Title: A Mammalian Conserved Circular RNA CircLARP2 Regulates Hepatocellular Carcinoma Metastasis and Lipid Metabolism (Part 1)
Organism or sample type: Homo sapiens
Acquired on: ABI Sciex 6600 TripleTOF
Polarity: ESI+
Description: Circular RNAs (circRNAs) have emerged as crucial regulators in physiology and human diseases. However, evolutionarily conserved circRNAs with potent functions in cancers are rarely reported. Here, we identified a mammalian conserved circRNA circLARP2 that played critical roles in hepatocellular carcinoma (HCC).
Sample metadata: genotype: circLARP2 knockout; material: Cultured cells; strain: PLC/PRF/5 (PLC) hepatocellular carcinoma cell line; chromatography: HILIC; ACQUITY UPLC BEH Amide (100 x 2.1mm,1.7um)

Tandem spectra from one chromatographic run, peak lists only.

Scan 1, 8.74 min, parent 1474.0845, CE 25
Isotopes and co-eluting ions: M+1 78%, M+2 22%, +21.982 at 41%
184.0729(100)|718.5366(10)|756.5528(11)

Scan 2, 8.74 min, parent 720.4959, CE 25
184.0729(100)|185.0764(22)|186.0774(8)

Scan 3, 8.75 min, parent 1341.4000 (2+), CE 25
86.0968(27)|183.1488(51)|211.1437(83)|227.1750(28)|310.2119(100)|315.1812(42)|373.2803(51)|381.2488(54)|423.2960(28)|438.2690(40)|494.3328(33)|537.3360(68)|559.3593(56)|636.4068(41)|650.4224(51)|672.4435(28)|707.4452(30)|763.5053(66)|764.4954(29)|862.5751(40)|933.6119(48)|990.6335(31)

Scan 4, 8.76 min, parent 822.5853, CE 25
86.0967(5)|184.0729(100)|637.5175(39)

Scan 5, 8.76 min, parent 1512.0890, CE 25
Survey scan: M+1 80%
86.0968(7)|184.0729(100)|756.5530(15)

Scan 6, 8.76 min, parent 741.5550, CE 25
86.0968(27)|146.9814(69)|184.0730(8)|536.4746(21)|557.4533(8)|558.4768(100)|682.4696(100)

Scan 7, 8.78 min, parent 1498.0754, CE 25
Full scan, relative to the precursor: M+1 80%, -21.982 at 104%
86.0968(11)|146.9814(10)|184.0729(100)|198.0885(5)|558.4691(4)|595.4675(5)|596.4711(5)|682.4660(5)|718.5361(7)|740.5173(5)|741.5307(8)|742.5397(6)|778.5341(6)|779.5377(8)|780.5485(11)|1498.0782(6)

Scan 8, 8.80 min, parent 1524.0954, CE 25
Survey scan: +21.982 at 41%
86.0968(5)|184.0729(100)|718.5369(10)|806.5679(10)

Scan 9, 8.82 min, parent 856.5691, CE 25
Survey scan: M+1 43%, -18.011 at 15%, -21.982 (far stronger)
86.0968(10)|146.9814(9)|184.0729(100)|515.3704(7)|531.3636(7)

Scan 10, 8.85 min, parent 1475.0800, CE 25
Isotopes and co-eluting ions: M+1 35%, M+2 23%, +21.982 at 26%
184.0728(100)|185.0764(7)|718.5367(5)|719.5424(5)|756.5519(6)|757.5562(5)|1475.0864(4)

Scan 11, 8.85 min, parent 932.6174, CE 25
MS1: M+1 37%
95.0846(4)|286.9898(22)|339.2888(6)|627.5332(100)

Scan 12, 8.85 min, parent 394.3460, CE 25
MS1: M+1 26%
394.3458(100)|394.3974(4)

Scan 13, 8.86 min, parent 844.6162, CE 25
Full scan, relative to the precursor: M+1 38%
184.0729(46)|252.2680(10)|264.2679(100)|282.2786(9)|502.4974(15)|504.5130(7)|520.5078(18)|844.6151(29)

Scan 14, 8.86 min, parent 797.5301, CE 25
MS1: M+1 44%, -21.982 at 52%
120.9660(25)|184.0729(38)|185.0764(11)|186.0773(7)|339.2886(63)|361.2705(10)|459.2472(100)|797.5311(10)

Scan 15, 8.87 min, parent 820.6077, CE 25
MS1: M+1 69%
86.0967(8)|162.9553(11)|184.0729(100)|185.0763(7)|339.2885(99)|761.4490(11)

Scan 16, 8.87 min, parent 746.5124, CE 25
184.0728(100)|185.0764(25)|186.0774(11)

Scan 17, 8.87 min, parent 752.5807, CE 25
86.0968(9)|146.9815(17)|184.0729(100)|547.4708(6)|569.4528(26)|693.4448(13)

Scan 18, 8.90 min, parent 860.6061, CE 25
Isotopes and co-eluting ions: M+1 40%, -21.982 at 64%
184.0729(51)|252.2680(19)|264.2679(100)|272.2577(7)|282.2786(8)|506.4917(14)|518.4922(54)|520.5076(16)|536.5027(25)|677.5379(7)|801.5370(10)|860.6113(15)

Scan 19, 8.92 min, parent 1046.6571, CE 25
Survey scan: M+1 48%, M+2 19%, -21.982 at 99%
884.6048(10)|1046.6570(100)

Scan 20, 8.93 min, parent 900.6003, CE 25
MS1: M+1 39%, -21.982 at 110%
738.5485(1)|900.5991(100)

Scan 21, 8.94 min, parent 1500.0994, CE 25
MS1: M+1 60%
86.0967(4)|184.0728(100)|718.5369(5)|744.5519(7)|756.5523(6)|782.5737(4)|1500.0939(4)

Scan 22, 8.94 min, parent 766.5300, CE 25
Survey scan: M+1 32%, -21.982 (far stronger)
86.0968(28)|146.9815(90)|184.0729(100)|561.4864(29)|583.4686(86)|625.5110(5)|707.4611(59)|766.5350(70)

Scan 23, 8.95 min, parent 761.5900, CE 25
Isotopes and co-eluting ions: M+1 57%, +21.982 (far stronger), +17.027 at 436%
120.9661(9)|164.0079(19)|184.0729(100)|185.0766(15)|576.5054(10)|598.4907(5)|620.4719(38)|718.4481(12)

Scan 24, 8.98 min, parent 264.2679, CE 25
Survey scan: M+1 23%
82.0655(1)|264.2678(100)

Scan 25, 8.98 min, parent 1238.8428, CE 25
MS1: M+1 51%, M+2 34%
184.0734(6)|219.1736(5)|259.1686(100)|691.3424(5)|747.4077(6)|803.4709(8)|857.4070(6)|913.4783(5)|1238.8405(36)

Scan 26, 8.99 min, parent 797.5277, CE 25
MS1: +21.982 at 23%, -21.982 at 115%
120.9660(6)|184.0729(47)|185.0765(14)|186.0774(11)|339.2886(21)|441.2372(7)|459.2471(100)|797.5288(15)

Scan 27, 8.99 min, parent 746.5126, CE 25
184.0728(100)|185.0764(26)|186.0774(10)

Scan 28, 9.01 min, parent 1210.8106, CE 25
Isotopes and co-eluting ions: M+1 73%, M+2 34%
85.0287(6)|184.0730(6)|203.1060(5)|219.1737(11)|221.1167(19)|259.1687(100)|415.1741(7)|471.2372(4)|543.2938(5)|563.2268(11)|619.2883(8)|675.3508(8)|691.3467(24)|731.4142(8)|747.4080(23)|803.4711(22)|839.3994(6)|857.4087(29)|859.5331(10)|895.4598(4)|913.4728(14)|915.5919(7)

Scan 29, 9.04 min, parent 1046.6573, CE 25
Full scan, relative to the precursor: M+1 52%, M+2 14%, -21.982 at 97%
884.6046(11)|1046.6567(100)

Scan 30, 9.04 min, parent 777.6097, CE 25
184.0729(100)|185.0765(8)
